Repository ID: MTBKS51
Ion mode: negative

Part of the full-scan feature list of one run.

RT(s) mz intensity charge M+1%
835 113.927 9.1e0 - -
835 142.948 5.1e0 - -
836 144.925 1.8e1 - -
836 113.923 1.6e1 - -
837 101.928 1.4e1 - -
837 174.865 1.3e1 - -
837 309.178 5.1e0 - -
837 707.464 1.9e1 - -
838 168.837 3.0e1 - -
839 741.463 1.2e1 - -
839 197.856 8.6e0 - -
839 241.794 4.1e0 - -
839 144.920 1.7e1 - -
839 127.931 4.1e0 - -
840 137.007 2.3e1 - -
840 155.866 9.1e0 - -
840 180.856 1.7e1 - -
840 216.855 1.4e1 - -
841 925.235 1.0e1 - -
841 142.942 4.1e0 - -
842 125.927 2.0e1 - -
842 162.838 1.4e1 - -
842 101.934 1.3e1 - -
843 425.101 7.1e0 - -
843 518.950 5.1e0 - -
843 1210.207 3.0e0 - -
843 265.140 7.1e0 - -
844 170.831 3.2e1 - -
844 114.934 1.7e1 - -
844 263.159 6.1e0 - -
844 162.977 5.1e0 - -
844 197.811 1.1e1 - -
844 128.924 8.1e0 - -
845 325.186 3.4e1 - -
845 102.932 9.2e0 - -
845 118.016 4.1e0 - -
845 465.301 1.4e1 - -
845 308.754 4.4e0 - -
846 201.854 7.8e0 - -
846 136.890 2.6e1 - -
